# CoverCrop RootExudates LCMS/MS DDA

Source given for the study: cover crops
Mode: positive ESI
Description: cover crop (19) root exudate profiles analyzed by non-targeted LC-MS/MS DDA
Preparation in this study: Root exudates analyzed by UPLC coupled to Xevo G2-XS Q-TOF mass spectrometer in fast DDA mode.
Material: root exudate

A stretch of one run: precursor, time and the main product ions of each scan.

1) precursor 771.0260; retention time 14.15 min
771.0270:100;653.5896:10;291.1693:7;419.3207:7;709.7265:7;721.9966:5;163.1240:5;585.5726:5;583.3932:5;618.5487:4;343.2199:4;686.4435:4;719.4919:4

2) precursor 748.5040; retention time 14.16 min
748.5072:100;79.0555:17;273.1866:8;603.4067:8;327.2316:7;650.4535:7;527.3338:6;69.0667:6;465.4163:6;477.3030:6;681.4747:6;281.0531:5;223.0694:5;301.2637:5;553.3043:5;175.1348:5;576.9210:5;685.3648:5;737.0573:5

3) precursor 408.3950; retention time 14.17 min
326.3441:100;327.3547:16;353.2531:6

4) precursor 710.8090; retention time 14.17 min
670.4425:100;545.4854:87;465.8236:85;179.1234:82;621.3876:57;554.1071:44;475.3041:43;632.4478:43;664.4718:43;565.4692:41;666.5701:39;684.1314:37;214.1256:36;242.2264:36;544.2894:36;255.2102:34;671.3166:34;151.0852:32;380.2531:32;564.3733:32;667.4293:32

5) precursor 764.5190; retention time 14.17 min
764.5082:100;301.0750:32;97.1052:22;365.0239:18;549.3564:18;723.9926:16;683.8849:16;509.4054:15;245.1494:15;83.0834:13;197.1367:12;357.0615:12;724.5811:12;505.3408:11;397.2285:11;719.4572:11;307.1863:10

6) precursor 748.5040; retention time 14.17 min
748.5143:100;670.4458:15;291.1804:14;533.8568:9;708.9788:7;525.3545:6;359.2035:6;430.0427:6;591.4871:6;439.2766:5;613.3984:5;621.4361:5;664.4702:5;590.1642:5;446.2886:5;59.0469:5;261.1060:5;403.2380:4;686.9278:4;711.5546:4;386.1674:4;431.2862:4;666.9572:4

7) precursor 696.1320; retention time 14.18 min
696.1309:100;186.1188:90;255.2768:77;481.8059:75;641.9291:68;471.3765:63;403.2586:60;605.3677:60;117.0935:58;176.1082:58;361.1935:58;668.4413:58;392.7717:52;496.8267:52;85.1097:50;438.7825:50;484.8532:50;584.3713:50;193.1594:45;247.8263:45;296.2080:45;371.2295:45;420.2396:45;535.3279:45

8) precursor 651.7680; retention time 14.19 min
525.3392:100;554.9277:84;409.2809:59;189.1591:41;611.3550:35;467.3200:32;467.8051:32;649.4323:31;446.2814:29;525.8461:29;97.0690:27;69.0703:26;73.0214:26;561.3496:26;621.4234:26;148.0651:25;241.1605:25;410.1717:25;117.0910:24;174.1326:24;227.2025:24;414.2855:24;469.3635:23;632.9292:23;641.2570:23;175.1362:22;387.2223:22;476.8226:22

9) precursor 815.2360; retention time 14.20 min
355.0693:100;281.0491:34;341.0248:25;356.0642:20;221.0828:17;356.0753:17;282.0558:15;429.0984:14;748.2670:9;147.0717:8;794.4980:8;326.9826:7;654.6008:7;415.0479:7;503.1183:7;295.1023:7;490.0563:7;467.3797:6;355.0930:6;147.0602:5;222.0868:5;593.5273:5;601.2141:5;221.0903:5;590.4353:5;603.4059:5;776.1568:5;780.5979:5

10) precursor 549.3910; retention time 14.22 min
377.2682:100;252.1638:91;531.5023:84;426.2943:69;147.0499:62;356.3026:62;451.3320:62;123.1190:60;269.0975:53;351.6786:53;383.3129:51;405.3076:49;127.1131:47;355.2778:47;145.0954:44;356.2845:44;453.1737:44;429.2946:42;193.1102:40

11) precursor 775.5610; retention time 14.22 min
591.3652:100;403.2619:50;439.7821:45;235.1598:44;615.4887:42;735.4227:38;407.2576:36;435.2967:35;665.9574:35;185.1250:33;547.0626:33;743.6099:32;419.2310:30;500.4645:30;513.1547:30;692.5137:30;739.6046:30;366.1448:29;563.3843:29;713.6523:29;341.3349:27;566.0858:27

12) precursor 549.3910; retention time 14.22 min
355.2677:100;405.2965:58;509.4536:58;531.5149:58;355.2862:56;209.1068:53;276.0253:51;325.2241:49;304.2505:47;319.1330:47;264.2700:42;278.2465:42;314.9227:42;411.3149:42;491.3406:42;531.4127:42

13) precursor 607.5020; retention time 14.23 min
551.3564:100;495.2688:99;592.3928:71;571.5164:65;502.9973:60;241.1998:52;605.4943:50;210.1489:46;589.6202:44;235.1391:42;309.3333:40;415.2609:40;495.2569:38;536.5218:38;551.3281:37;365.9321:35

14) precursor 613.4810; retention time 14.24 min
133.0893:100;531.2815:23;331.2750:15;355.1464:15;356.0690:15;421.4150:15;537.1513:14;595.2933:14;415.2483:13;263.2068:13;348.1499:13;448.1811:13;476.8012:13

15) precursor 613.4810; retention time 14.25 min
195.1336:100;439.3988:53;415.2581:38;584.0397:28;372.2357:24;361.2144:22;569.2365:21;586.3187:20;550.9484:18;577.5150:18;89.0605:17;540.4783:17

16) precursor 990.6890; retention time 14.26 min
382.3070:100;669.4469:75;968.3300:68;176.1376:60;859.5917:60;548.4280:55;757.0186:55;990.7037:55;939.6497:53;211.9064:50;783.9880:50;577.3603:45

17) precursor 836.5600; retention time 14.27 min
836.5620:100;619.7328:7;248.2159:5;751.6005:4;223.0838:3;773.5439:3;779.7183:3;679.5446:3;603.4137:3;801.5889:3;115.0716:3;546.3620:3;636.3931:3;549.0228:3;602.0388:3;650.9461:3

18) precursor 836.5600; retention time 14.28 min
836.5640:100;517.8454:7;800.1749:7;557.7482:6;327.2622:6;747.2513:5;700.9830:4;101.0640:4;641.4163:4;592.4363:4;781.5199:4;261.1837:3;758.1041:3;811.4449:3;250.1778:3;337.2502:3;505.0981:3;701.1414:3;761.7699:3;693.9369:3;700.9429:3;755.9855:3;774.6709:3;820.2924:3

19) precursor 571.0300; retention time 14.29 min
447.3026:100;89.0640:79;192.0828:77;221.1442:72;482.3295:70;367.6599:60;319.6710:56;369.2795:56;393.8310:53;509.6680:51;175.0193:47;310.0757:47;133.0846:44;373.2335:44;383.7243:42;511.4055:42

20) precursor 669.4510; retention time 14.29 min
669.4557:100;357.2894:7;329.2033:6;185.1179:5;477.0017:4;341.0342:4;580.9659:4;652.5839:4;249.1057:4;281.0528:4;467.3198:4;592.4966:4;141.1166:3;553.3441:3;430.0876:3;81.0241:3;137.1034:3;561.3607:3;171.0916:3;273.1394:3;358.3115:3;458.8003:3;488.0747:3;584.4909:3;637.4859:3

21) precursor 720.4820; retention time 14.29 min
686.6078:100;686.4206:90;356.3264:69;467.1554:49;625.4202:47;359.2148:42;303.2060:39;635.5400:39;389.2657:36;680.4433:34;285.1761:30;448.2503:30

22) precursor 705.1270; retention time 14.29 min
705.1324:100;319.1746:13;283.2639:11;186.1255:10;589.4676:10;641.5095:9;283.2744:9;284.2758:8;427.1938:8;658.4719:8;344.2653:6;663.4680:6;563.4845:5;191.0331:5;495.2692:5;284.2660:5;483.3026:5;303.2332:5;563.3631:5;643.3782:5;664.4448:5

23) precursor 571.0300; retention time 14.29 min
537.3547:100;424.1752:77;513.6079:67;525.5491:67;133.0928:65;497.3354:56;68.0266:54;300.1542:51;301.2003:51;487.9434:51;327.1980:47;170.9413:47;256.0941:47;317.8944:47;327.1880:47;525.4169:47;302.2162:44

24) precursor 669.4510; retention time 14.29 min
669.4428:100;115.0719:27;421.3388:26;652.5616:20;432.0858:17;586.0074:16;171.0898:15;416.1366:15;445.2838:15;124.0869:14;489.0853:14;552.3479:14;161.1286:13;213.1507:13;341.1322:13;410.2728:13;415.0397:13;619.4745:13;628.3973:13;354.2566:13;438.2828:13

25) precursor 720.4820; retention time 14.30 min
720.4805:100;415.3941:48;273.1781:40;442.1857:36;681.4301:34;679.2287:29;675.5289:27;381.3705:26;133.0869:25;420.2704:25;489.8104:25;605.5645:25;618.9549:25;175.1258:23;186.1234:23;572.2686:23

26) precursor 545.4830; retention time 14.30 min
499.3128:100;505.4105:72;150.1361:57;394.0725:51;325.1749:49;183.0777:45;259.1996:43;81.0281:40;87.0440:40

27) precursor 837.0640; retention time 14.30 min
837.0687:100;797.1500:4;730.4886:4;601.8848:3;138.0982:3;565.0886:3;680.4844:3;293.9975:3;710.7570:3;233.1880:2;492.2935:2;631.5007:2;655.1112:2

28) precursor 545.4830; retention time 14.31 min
496.3160:100;517.4994:85;395.1483:76;84.0448:73;505.4233:61

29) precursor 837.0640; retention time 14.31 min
837.0597:100;393.9317:8;369.3904:7;622.4228:6;219.1304:6;670.4668:6;117.0956:5;550.4873:5;632.5210:5;209.1083:4;792.6984:4;270.0464:4;313.2125:3;433.2503:3;679.4316:3;792.6738:3;437.2455:3;568.7482:3;781.4570:3

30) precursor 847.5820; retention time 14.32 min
847.5773:100;355.0646:11;759.3493:8;223.0756:8;578.4647:7;728.9810:6;659.5184:6;679.4558:6;822.2849:6;430.0804:5;470.5034:5;718.7734:5;764.4227:5;134.9854:5;203.1040:5;369.1255:5;414.2091:5;445.1088:5;548.4230:5;828.2126:5;371.1220:4;381.1901:4;415.0328:4;679.4183:4

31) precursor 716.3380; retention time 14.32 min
87.9264:100;657.5345:97;557.8767:85;698.2308:85;389.2421:82;600.3837:79;529.7220:72;313.2247:67;133.0834:62;383.1252:56;389.9117:54;327.2527:51;543.5261:51;121.1008:49;219.1587:46;527.3893:46;671.4563:46;674.9566:46

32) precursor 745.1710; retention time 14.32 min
59.0523:100;527.1933:60;266.1954:56;344.7152:48;547.3567:47;157.1245:46;707.5057:45;195.0053:36;650.9609:32;541.3495:29;615.3748:29;97.0601:28;415.2559:28;637.3641:28;464.9708:26;499.1806:25;206.1389:24;74.0924:23;115.0771:23;460.9280:23;583.8851:23;728.5935:23;558.1724:21;668.5118:21;710.3965:21

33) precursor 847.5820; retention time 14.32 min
847.5786:100;371.1099:22;445.1264:15;371.0993:11;731.6257:11;699.4545:8;564.5454:8;811.6330:7;446.1137:6;616.8922:6;721.7870:6;355.0722:5;339.7422:5;470.2057:5;622.4158:5;294.1891:5;372.1039:5;663.4728:5;665.4874:5

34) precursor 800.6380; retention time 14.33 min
800.6404:100;352.2729:11;315.2143:10;539.3416:8;738.9144:8;760.7470:8;773.7670:8;611.1144:7;615.2903:7;332.2089:7;516.4366:7;561.5574:7;741.6439:7;756.5618:7;367.2392:6;787.2748:6;526.8342:6;699.4712:6;125.1302:6;773.5498:6;157.1145:6;798.9661:6

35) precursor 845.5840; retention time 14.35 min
845.5815:100;344.2362:10;832.7487:7;721.4848:7;197.1242:5;564.7637:5;173.1190:4;468.3011:3;679.4514:3;760.8370:3;800.5089:3;206.1368:3;429.9777:3;575.1337:3;621.4130:3;215.1488:3;699.9594:3;819.4661:3;380.7476:3;707.9655:3;228.8148:3;547.3860:3;764.8111:3;586.3589:3;749.5413:3;798.5342:3

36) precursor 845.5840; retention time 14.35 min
845.5887:100;699.9758:7;295.1107:7;761.3228:7;511.4299:6;724.9918:5;786.0230:5;318.2111:4;331.2086:4;609.2556:4;612.9218:4;804.9594:4;345.0488:4;662.5088:4;673.7866:4;739.5218:4;746.4122:4;776.5287:4;795.5752:4;738.4821:3;98.0651:3;667.4931:3;744.5008:3

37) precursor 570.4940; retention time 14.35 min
371.2255:100;133.0836:86;458.8062:52;371.2120:50;89.0618:45;177.1097:45;497.3719:45;530.4517:45;231.0983:43;281.2934:43;239.0543:41;420.0664:41

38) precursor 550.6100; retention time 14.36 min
79.0592:100;122.0675:78;233.0651:72;490.4960:72;410.1960:67;463.2012:56;299.0448:53;221.1541:50;469.2011:50

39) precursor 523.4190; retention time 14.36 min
285.2939:100;268.2984:84;281.2930:80;282.2774:76;299.3046:76;204.9588:60;268.2690:55;286.3045:52;256.2267:26;267.2786:24;269.2703:24;284.0513:22;285.2776:22;476.1962:22;153.1300:21;254.2404:21;254.2698:21;341.2152:21;364.2134:21;107.0823:20;253.2583:20;282.0133:20

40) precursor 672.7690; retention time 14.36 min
672.7757:100;600.4708:4;292.2174:4;397.3076:4;668.1533:3;467.3136:3;656.6571:3;614.9692:3;631.3533:3;637.4285:3;109.1081:3;637.6219:3;609.0582:3;633.3740:3;467.4433:2;586.3838:2;418.7502:2;430.1023:2;537.3823:2;664.3637:2;177.1079:2;459.2679:2

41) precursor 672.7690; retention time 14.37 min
291.1843:100;637.5320:91;396.3546:87;555.8768:76;445.2883:67;253.1511:65;443.3385:65;447.4652:65;519.4496:61;351.2211:54;341.3458:52;186.1229:48;407.2986:46;588.1157:46;612.5513:46;637.6015:46;395.1537:43;419.3014:43;446.0511:41;570.9365:41;628.4643:41;638.3144:41;209.1156:39;316.2094:39

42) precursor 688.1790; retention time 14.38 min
233.1825:100;342.0148:93;431.1027:87;74.0959:82;313.2150:78;647.5163:76;463.3289:67;317.1591:62;385.3845:62;433.0941:60;432.3512:58;360.0778:56;425.1933:56;167.1155:53;175.1479:53;297.1087:53;360.0598:53;207.0350:51;223.0844:51;341.0376:51;210.0207:49;358.0697:49;341.2228:47;679.4537:47;133.0846:44;173.1599:44;282.0440:44;430.0884:44

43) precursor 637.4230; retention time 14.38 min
596.4926:100;637.4206:91;238.2564:51;557.5359:39;89.0572:33;215.1369:32;316.2120:32;453.7938:30;596.9544:30;597.3925:30;239.9937:27;469.9563:27;395.7610:25;533.3300:25;310.3154:24;592.3010:24;159.0954:23;212.2357:23;224.1725:23;371.0929:23;373.1637:23;407.9195:23;441.4410:23

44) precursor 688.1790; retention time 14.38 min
357.0678:100;432.0869:99;281.0686:88;343.0197:88;432.1032:82;222.0867:63;355.0763:63;431.0767:53;433.0869:46;283.0697:46;466.3005:46;133.0838:43;285.0549:43;281.1088:41;665.0901:40;445.2779:38;603.0882:38;629.5445:38;661.3842:38;429.0817:37;433.0735:35;255.1144:34;559.3348:34;215.1362:32;222.1055:31;431.1149:31;446.2700:31

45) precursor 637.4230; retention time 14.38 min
201.1277:100;260.0970:75;561.4416:58;610.4321:55;637.4269:54;279.2439:45;178.0940:42;361.2130:32;284.2643:31;367.3320:31;472.1685:31;502.5116:31;591.1572:31;117.0915:28;482.8185:28

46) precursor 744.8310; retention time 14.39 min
744.8373:100;517.4218:8;717.4255:7;665.2872:6;739.8240:6;592.3680:5;593.2202:5;195.1111:5;206.1457:5;391.1195:5;676.0620:5;614.3798:4;411.7534:4;732.0688:4;239.1839:4;267.1593:4;411.2380:4;698.4219:4;716.4871:4;339.1850:4;601.4481:4;490.3192:3

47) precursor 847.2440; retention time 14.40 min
847.2378:100;368.2437:23;806.5531:11;716.6066:9;297.0841:8;499.3405:7;173.1243:6;812.0105:5;117.0961:5;341.0314:5;698.9708:5;400.9882:4;301.0662:4;371.1009:4

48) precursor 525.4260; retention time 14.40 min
227.1416:100;103.9907:89;177.1171:55;327.2004:54;245.1516:36;328.2015:33;133.0940:31;162.0222:31;181.1202:29;399.1004:29;443.2475:29;191.1794:26;133.0827:24;388.2203:24;179.1769:23

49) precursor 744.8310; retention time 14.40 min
744.8337:100;233.1763:15;672.1423:15;204.1205:14;266.2676:14;628.4919:14;341.2680:12;575.3840:11;738.9825:11;185.0818:11;415.0377:10;678.6815:10;722.4799:10;393.4319:10;440.7734:10;729.9927:10;451.2396:9;681.4807:9;378.2796:9;686.9855:9;195.0060:8;509.3076:8;556.8519:8;716.4943:8;194.9932:8;717.4833:8;179.1176:8;731.1592:8

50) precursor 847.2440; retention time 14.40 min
847.2474:100;662.8616:17;371.1061:12;729.5928:10;842.4592:7;628.2214:7;803.3798:6;446.4212:6;511.3007:5;221.0840:4;226.9502:4;748.7287:4;156.0452:4;80.9552:4;295.1028:4;750.8052:4;267.0072:3;341.0196:3;281.0463:3;506.5236:3;569.4661:3;810.6130:3;244.1596:3;355.0581:3;561.3544:3

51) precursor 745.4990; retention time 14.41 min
732.5657:100;225.1193:85;552.2558:72;729.1608:61;738.5339:56;195.0031:52;457.0248:52;585.3783:52;297.0854:50;179.1154:48;429.2747:46;133.0770:43;267.1761:43;544.3583:43;629.3733:43;643.4016:43;705.0040:43;474.0548:41;637.5291:41;534.9465:39;613.4512:39;711.4367:39
